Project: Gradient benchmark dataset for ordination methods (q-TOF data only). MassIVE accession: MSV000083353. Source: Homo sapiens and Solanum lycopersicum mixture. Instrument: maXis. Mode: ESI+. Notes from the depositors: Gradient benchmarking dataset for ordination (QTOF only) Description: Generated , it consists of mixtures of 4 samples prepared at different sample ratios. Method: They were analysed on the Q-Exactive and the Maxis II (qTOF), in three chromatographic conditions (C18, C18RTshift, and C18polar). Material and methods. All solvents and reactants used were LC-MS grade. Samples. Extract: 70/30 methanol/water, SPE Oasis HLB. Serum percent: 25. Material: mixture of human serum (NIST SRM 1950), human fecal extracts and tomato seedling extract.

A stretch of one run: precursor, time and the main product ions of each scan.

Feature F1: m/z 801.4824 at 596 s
Peak m/z;RA
133.100;37
199.114;32
289.173;34
305.174;31
491.264;169
492.272;60
519.285;39
551.273;33
623.420;48
801.476;1000

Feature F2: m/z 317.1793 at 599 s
Peak m/z;RA
110.976;55
128.988;51
146.996;49
149.135;41
187.070;44
199.062;55
223.027;39
227.094;63
281.109;39
317.179;1000

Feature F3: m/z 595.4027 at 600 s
Peak m/z;RA
317.178;1000
318.180;177
335.189;328
336.193;80

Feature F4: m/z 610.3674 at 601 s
Peak m/z;RA
165.969;148
255.067;186
282.100;140
284.121;142
303.104;222
326.097;169
328.114;133
330.130;458
332.146;1000
333.150;741

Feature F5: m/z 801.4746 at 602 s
Peak m/z;RA
184.077;12
307.225;21
333.205;66
334.206;17
491.263;136
492.262;32
551.284;66
552.299;9
799.459;16
801.475;1000

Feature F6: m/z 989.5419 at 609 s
Peak m/z;RA
227.126;55
331.189;56
335.265;59
337.268;55
438.007;52
681.334;69
682.335;83
989.541;1000

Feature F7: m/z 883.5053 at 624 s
Peak m/z;RA
99.078;26
109.068;26
347.105;35
553.274;34
627.262;111
628.270;40
659.353;71
661.355;28
721.435;41
883.501;1000

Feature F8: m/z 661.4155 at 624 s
Peak m/z;RA
107.087;91
249.112;58
277.158;65
322.115;65
462.254;68
463.259;57
476.264;105
589.353;220
590.376;68
661.416;1000

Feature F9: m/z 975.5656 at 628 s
Peak m/z;RA
161.092;46
353.272;40
644.021;31
655.219;32
681.329;53
682.346;35
697.371;60
813.510;41
845.485;30
975.560;1000

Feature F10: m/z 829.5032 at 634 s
Peak m/z;RA
149.135;62
333.172;75
335.253;65
487.265;55
519.295;255
520.296;58
550.261;60
573.459;59
827.493;253
829.502;1000

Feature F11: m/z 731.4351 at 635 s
Peak m/z;RA
173.125;30
193.044;30
335.256;55
347.149;32
453.205;146
454.212;35
497.306;35
519.290;260
520.300;89
731.435;1000

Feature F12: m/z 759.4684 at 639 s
Peak m/z;RA
184.073;1000
185.078;68
187.148;72
273.183;245
276.199;80
291.192;87
307.228;349
597.413;101
757.398;140
759.462;242

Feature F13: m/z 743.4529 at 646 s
Peak m/z;RA
109.067;74
184.075;82
247.129;169
262.225;78
281.173;76
335.252;83
465.209;1000
466.219;303
519.293;706
520.297;226

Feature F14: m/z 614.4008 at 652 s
Peak m/z;RA
255.067;102
275.076;191
277.088;214
278.095;233
281.083;111
295.099;357
309.116;135
332.147;153
334.161;1000
335.164;452

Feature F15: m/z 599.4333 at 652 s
Peak m/z;RA
171.120;36
211.147;40
221.161;37
319.194;597
320.198;142
337.205;1000
338.208;212
339.206;58
355.211;47
360.224;38

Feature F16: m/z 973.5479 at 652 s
Peak m/z;RA
336.179;52
337.171;41
681.351;96
682.353;38
695.320;82
696.331;59
969.566;51
970.569;56
971.579;64
973.549;1000

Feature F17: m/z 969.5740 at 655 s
Peak m/z;RA
219.174;33
239.024;35
275.196;58
332.160;31
335.258;57
609.438;56
610.462;54
714.310;35
829.517;58
969.572;1000

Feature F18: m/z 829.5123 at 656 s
Peak m/z;RA
313.277;73
314.276;26
336.266;26
413.213;45
507.403;91
519.293;167
521.299;29
551.289;92
552.297;36
829.506;1000

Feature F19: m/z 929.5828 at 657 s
Peak m/z;RA
131.087;186
229.143;221
269.173;169
313.273;1000
314.277;250
349.236;216
467.366;146
507.403;691
508.407;185
547.440;225

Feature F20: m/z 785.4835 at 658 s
Peak m/z;RA
184.073;1000
185.074;47
275.199;41
335.253;37
491.265;153
535.281;30
785.478;471

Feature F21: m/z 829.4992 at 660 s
Peak m/z;RA
313.269;86
333.206;56
413.213;37
507.397;71
519.300;96
520.287;48
551.284;137
552.280;45
827.482;37
829.505;1000

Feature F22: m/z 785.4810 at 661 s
Peak m/z;RA
184.073;848
185.072;35
335.262;33
491.263;161
492.264;42
507.258;33
535.293;74
785.481;1000

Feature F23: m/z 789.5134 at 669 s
Peak m/z;RA
184.073;1000
185.078;120
195.137;74
229.146;77
269.176;72
275.196;83
335.259;312
529.388;102
786.488;434
787.491;195

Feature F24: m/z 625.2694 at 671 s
Peak m/z;RA
331.955;31
393.971;41
455.988;39
475.992;40
477.990;75
540.007;153
541.010;43
558.016;55
622.029;1000
623.033;306

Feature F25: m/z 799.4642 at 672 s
Peak m/z;RA
184.044;83
184.075;210
243.098;64
331.187;227
491.263;370
492.263;73
701.387;88
755.434;77
781.449;173
799.458;1000

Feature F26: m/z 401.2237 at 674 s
Peak m/z;RA
115.963;228
116.969;119
117.960;283
133.973;146
148.964;177
171.138;1000
172.145;185
305.141;116
317.179;153
375.952;110

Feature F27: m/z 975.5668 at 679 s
Peak m/z;RA
345.916;51
504.009;56
681.358;74
697.332;88
972.617;57
973.577;54
975.565;1000

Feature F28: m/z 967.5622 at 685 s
Peak m/z;RA
149.131;36
191.145;47
323.090;25
371.172;25
636.305;24
659.359;48
660.376;38
711.320;89
712.337;32
967.558;1000

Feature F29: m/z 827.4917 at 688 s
Peak m/z;RA
105.071;52
184.071;131
335.260;83
437.194;56
519.290;349
520.295;72
547.265;70
550.269;67
825.485;263
827.487;1000

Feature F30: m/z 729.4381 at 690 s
Peak m/z;RA
133.100;118
137.059;356
203.175;127
231.169;153
249.181;225
277.179;1000
278.182;169
280.267;124
613.451;575
614.449;219

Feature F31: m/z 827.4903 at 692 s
Peak m/z;RA
291.194;20
331.184;44
497.223;16
519.293;141
520.303;36
549.266;110
550.275;34
551.274;20
825.476;18
827.493;1000

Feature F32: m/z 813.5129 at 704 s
Peak m/z;RA
131.079;48
184.073;1000
185.076;130
186.079;46
261.216;42
497.304;54
519.283;82
535.282;82
721.199;43
813.513;506

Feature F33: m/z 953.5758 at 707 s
Peak m/z;RA
126.055;33
275.195;46
659.369;47
660.357;51
697.332;42
698.342;45
790.526;32
953.582;1000

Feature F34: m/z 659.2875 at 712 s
Peak m/z;RA
252.079;19
269.079;25
270.076;18
336.172;24
337.200;20
339.216;36
391.167;26
581.221;19
657.449;211
659.285;1000

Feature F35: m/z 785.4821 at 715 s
Peak m/z;RA
184.073;1000
185.080;37
273.186;32
491.262;108
492.262;41
535.287;54
783.474;37
785.480;655

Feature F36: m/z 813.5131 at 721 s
Peak m/z;RA
133.102;17
184.074;249
335.256;22
519.291;189
520.299;34
535.210;14
535.287;153
536.292;53
575.969;14
813.511;1000

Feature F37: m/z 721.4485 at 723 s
Peak m/z;RA
135.110;69
207.138;70
465.208;135
466.217;72
497.315;224
498.305;64
597.500;65
719.383;117
719.425;103
721.454;1000

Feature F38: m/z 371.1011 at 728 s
Peak m/z;RA
167.057;91
266.999;660
268.978;346
281.051;102
283.030;136
285.009;1000
286.012;240
287.008;149
299.061;395
300.063;137

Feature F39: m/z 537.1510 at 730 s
Peak m/z;RA
207.033;205
223.063;674
225.043;709
266.999;376
281.051;202
285.009;1000
299.063;708
300.063;201
355.068;851
356.071;341

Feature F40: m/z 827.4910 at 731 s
Peak m/z;RA
331.189;148
335.263;68
519.291;342
520.288;95
521.301;47
549.253;54
729.415;86
809.478;149
810.481;116
827.492;1000

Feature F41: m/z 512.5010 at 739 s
Peak m/z;RA
88.079;66
102.094;75
149.011;51
237.117;46
256.262;1000
257.264;261
274.277;91
283.260;766
284.266;265
512.503;595

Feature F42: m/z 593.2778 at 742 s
Peak m/z;RA
109.100;60
295.109;53
313.280;56
335.256;70
533.257;577
534.213;73
534.261;249
535.252;55
564.247;51
593.273;1000

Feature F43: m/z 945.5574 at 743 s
Peak m/z;RA
335.256;51
405.132;54
667.321;111
681.345;83
945.548;1000

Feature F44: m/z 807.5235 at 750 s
Peak m/z;RA
146.982;77
184.073;602
275.205;81
335.259;71
497.309;92
519.297;73
533.274;110
603.542;61
609.440;115
807.520;1000

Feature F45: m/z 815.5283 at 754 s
Peak m/z;RA
184.048;86
184.074;553
185.078;67
307.163;52
341.305;85
519.291;144
520.299;82
538.289;52
812.501;62
815.528;1000

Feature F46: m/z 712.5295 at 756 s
Peak m/z;RA
133.098;57
231.211;224
243.209;170
248.231;145
260.236;1000
261.239;222
278.248;224
502.459;59
532.478;147
649.262;138

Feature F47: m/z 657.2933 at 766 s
Peak m/z;RA
510.259;461
511.265;437
537.250;947
538.257;610
553.281;396
581.274;521
597.271;1000
598.278;583
613.299;906
625.262;526

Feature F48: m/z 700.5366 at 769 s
Peak m/z;RA
184.073;1000
248.208;76
248.237;542
249.240;63
250.247;92
262.254;252
263.258;62
266.242;83
280.263;59
502.462;98

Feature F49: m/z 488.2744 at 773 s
Peak m/z;RA
123.118;70
127.038;70
185.019;62
189.002;66
317.178;1000
318.180;151
321.049;68
335.190;291
336.192;82
407.244;68

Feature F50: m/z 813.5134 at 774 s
Peak m/z;RA
137.058;24
184.073;507
185.086;29
281.104;23
317.210;40
519.293;146
520.296;54
535.288;60
811.565;21
813.513;1000

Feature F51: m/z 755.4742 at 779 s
Peak m/z;RA
137.060;73
184.072;240
209.082;85
261.227;102
277.221;69
353.264;65
491.262;355
492.261;82
505.276;174
755.470;1000

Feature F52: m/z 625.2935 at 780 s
Peak m/z;RA
393.971;43
477.989;63
540.006;170
541.008;38
545.256;77
558.017;50
605.276;50
622.029;1000
623.033;314
623.283;44

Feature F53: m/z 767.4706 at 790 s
Peak m/z;RA
137.057;75
184.074;216
335.181;84
491.258;142
492.253;111
519.303;155
653.426;155
654.457;89
765.433;70
767.472;1000

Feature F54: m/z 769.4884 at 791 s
Peak m/z;RA
147.117;31
184.073;304
299.202;34
313.276;32
489.252;39
491.267;101
492.267;30
599.422;38
767.469;404
769.483;1000

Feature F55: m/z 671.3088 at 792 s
Peak m/z;RA
524.272;414
525.282;509
551.270;829
552.267;433
567.291;338
595.294;575
611.284;749
612.291;513
627.314;1000
639.283;699

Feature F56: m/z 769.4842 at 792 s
Peak m/z;RA
147.114;43
184.072;317
195.002;52
489.248;48
491.270;38
519.320;36
654.440;68
655.448;60
767.476;279
769.485;1000

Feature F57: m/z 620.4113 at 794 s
Peak m/z;RA
331.953;94
393.970;175
413.975;115
415.972;136
455.988;177
475.993;216
477.991;354
540.006;1000
558.016;327
620.410;107

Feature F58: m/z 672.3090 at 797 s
Peak m/z;RA
335.184;598
525.284;755
551.267;960
552.269;673
567.298;697
595.290;659
611.289;983
612.290;553
627.318;1000
639.282;628

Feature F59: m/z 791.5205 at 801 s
Peak m/z;RA
184.074;585
185.072;96
186.084;89
337.270;67
497.307;171
536.286;83
545.416;161
736.531;135
789.537;93
791.529;1000

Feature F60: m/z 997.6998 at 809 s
Peak m/z;RA
311.149;36
997.698;1000

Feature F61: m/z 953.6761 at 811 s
Peak m/z;RA
135.099;36
163.151;41
261.223;63
335.254;128
337.267;99
597.474;41
771.473;37
953.676;1000

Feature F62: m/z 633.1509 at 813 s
Peak m/z;RA
225.046;67
285.009;62
287.007;76
299.061;75
301.059;76
355.072;66
356.070;55
357.071;122
358.070;60
633.150;1000

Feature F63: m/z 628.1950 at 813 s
Peak m/z;RA
223.063;477
225.044;316
281.051;139
285.010;530
299.061;465
300.062;148
355.070;1000
356.070;355
357.067;168
359.028;280

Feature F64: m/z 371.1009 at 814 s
Peak m/z;RA
266.998;469
267.996;127
268.979;217
269.977;117
281.050;233
283.030;204
285.010;1000
286.010;296
299.060;253
300.069;134

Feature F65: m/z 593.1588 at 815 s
Peak m/z;RA
221.083;222
239.096;323
266.996;289
285.008;1000
286.009;303
287.010;199
299.060;496
355.072;594
356.064;249
419.001;332

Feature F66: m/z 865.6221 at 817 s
Peak m/z;RA
252.268;35
264.269;227
265.271;48
266.272;30
282.277;28
283.284;38
502.496;44
865.622;1000

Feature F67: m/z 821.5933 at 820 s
Peak m/z;RA
184.071;40
306.274;29
369.936;29
818.552;29
821.594;1000

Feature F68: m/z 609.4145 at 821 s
Peak m/z;RA
239.237;31
460.227;58
461.230;57
497.425;60
547.270;425
548.277;122
549.272;39
607.291;1000

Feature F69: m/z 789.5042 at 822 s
Peak m/z;RA
184.073;1000
185.076;60
277.208;34
533.268;32
789.507;209

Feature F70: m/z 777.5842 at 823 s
Peak m/z;RA
108.092;319
145.100;333
184.071;1000
185.079;744
277.217;576
323.247;295
335.257;442
342.280;635
355.075;323
607.295;463

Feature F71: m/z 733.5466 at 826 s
Peak m/z;RA
115.077;41
170.996;43
184.073;554
277.179;60
733.543;1000

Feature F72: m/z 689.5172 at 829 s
Peak m/z;RA
133.100;49
184.075;79
195.004;46
223.124;53
271.012;50
309.137;47
565.388;90
686.433;98
689.521;1000

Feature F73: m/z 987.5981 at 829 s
Peak m/z;RA
153.058;52
347.099;53
681.322;65
681.358;59
745.501;76
987.603;1000

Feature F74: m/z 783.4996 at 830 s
Peak m/z;RA
121.100;52
146.980;51
184.073;1000
307.217;46
505.273;153
506.300;35
519.287;134
520.291;65
659.475;46
783.499;891

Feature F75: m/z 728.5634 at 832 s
Peak m/z;RA
184.071;543
262.253;335
276.268;1000
277.270;223
309.245;134
313.277;110
530.492;172
531.500;94
685.439;236
686.418;125

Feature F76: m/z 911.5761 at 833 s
Peak m/z;RA
117.069;56
335.046;53
438.190;58
745.475;112
911.571;1000

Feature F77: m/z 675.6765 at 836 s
Peak m/z;RA
109.101;78
111.119;93
170.158;74
184.073;416
226.215;86
303.304;111
321.314;330
322.316;71
338.342;1000
339.346;294

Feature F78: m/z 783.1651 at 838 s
Peak m/z;RA
146.980;45
184.074;1000
262.257;46
502.264;41
599.506;50
783.172;97

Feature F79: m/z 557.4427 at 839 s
Peak m/z;RA
181.099;58
195.095;49
197.126;208
557.435;1000

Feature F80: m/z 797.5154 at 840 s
Peak m/z;RA
99.080;45
184.073;700
186.078;49
190.115;51
403.197;54
519.295;47
538.513;45
795.498;107
795.543;60
797.520;1000

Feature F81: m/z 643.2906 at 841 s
Peak m/z;RA
121.100;38
133.101;20
137.057;27
157.125;23
201.159;22
333.197;39
387.211;17
389.239;28
539.246;17
643.290;1000

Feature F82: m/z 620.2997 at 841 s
Peak m/z;RA
460.224;64
461.232;87
477.990;84
533.257;67
540.006;224
558.017;70
561.285;1000
562.288;360
593.277;125
594.280;48

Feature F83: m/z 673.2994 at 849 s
Peak m/z;RA
184.074;417
335.177;107
509.197;78
527.207;122
541.217;77
542.225;190
642.286;144
643.288;153
671.481;93
673.300;1000

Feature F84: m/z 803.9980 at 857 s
Peak m/z;RA
261.222;263
335.149;248
335.259;1000
336.156;256
336.262;327
337.147;146
497.308;803
498.313;149
800.523;471
801.531;223

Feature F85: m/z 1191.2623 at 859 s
Peak m/z;RA
261.221;115
335.150;234
335.259;598
336.261;106
337.150;92
497.310;1000
498.314;388
831.457;246
832.462;139
833.452;141

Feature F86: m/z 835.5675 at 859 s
Peak m/z;RA
161.131;99
184.072;129
259.204;111
261.216;323
333.247;115
335.256;1000
336.260;288
337.264;194
595.472;156
614.492;138

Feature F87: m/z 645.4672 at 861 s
Peak m/z;RA
93.073;68
207.136;64
313.270;99
333.200;196
334.200;115
335.218;64
389.237;151
390.232;65
643.295;104
645.469;1000

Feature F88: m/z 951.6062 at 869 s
Peak m/z;RA
97.067;51
335.253;71
681.338;68
682.329;61
683.363;49
723.491;54
951.604;1000

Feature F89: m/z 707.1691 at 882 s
Peak m/z;RA
223.064;77
225.043;55
299.063;90
300.061;52
301.063;78
355.066;86
356.074;74
357.067;200
359.030;61
707.168;1000

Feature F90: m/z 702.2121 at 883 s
Peak m/z;RA
223.064;461
225.042;258
281.050;173
285.009;404
299.061;515
355.069;1000
356.069;383
359.027;546
371.100;206
429.088;206

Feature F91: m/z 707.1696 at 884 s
Peak m/z;RA
223.063;70
299.062;65
301.057;45
355.071;84
356.071;72
357.067;128
359.028;49
360.030;46
361.028;53
707.168;1000

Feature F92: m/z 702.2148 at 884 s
Peak m/z;RA
223.063;440
225.043;237
285.009;366
299.061;485
355.070;1000
356.070;274
357.067;181
359.028;447
371.102;168
429.088;153

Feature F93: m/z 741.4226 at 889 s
Peak m/z;RA
184.073;101
306.279;143
317.176;99
335.183;108
337.271;78
351.208;71
373.199;106
629.438;1000
630.444;419
741.430;531

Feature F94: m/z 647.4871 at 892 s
Peak m/z;RA
105.070;53
107.051;57
313.271;92
335.220;314
336.208;88
391.245;209
392.247;81
518.382;71
645.523;87
647.482;1000

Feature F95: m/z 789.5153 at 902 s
Peak m/z;RA
148.007;37
184.074;1000
185.078;118
486.271;37
511.292;61
533.280;58
613.479;41
614.480;59
787.535;91
789.511;562

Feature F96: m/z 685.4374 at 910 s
Peak m/z;RA
184.075;8
253.145;8
329.950;8
403.286;24
405.297;9
497.264;8
573.482;12
575.516;9
629.476;8
685.434;1000

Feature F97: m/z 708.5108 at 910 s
Peak m/z;RA
439.207;147
495.262;975
496.267;373
551.265;105
551.330;1000
552.332;240
607.389;664
608.397;218
663.456;491
664.448;177

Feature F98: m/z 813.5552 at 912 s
Peak m/z;RA
149.097;40
153.137;35
184.073;1000
185.076;51
685.436;60
813.550;226

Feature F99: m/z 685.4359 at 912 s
Peak m/z;RA
403.278;7
685.435;1000

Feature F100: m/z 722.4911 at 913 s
Peak m/z;RA
439.205;70
495.267;385
496.273;145
551.326;305
552.327;77
607.388;335
608.393;108
663.455;182
664.461;61
685.435;1000
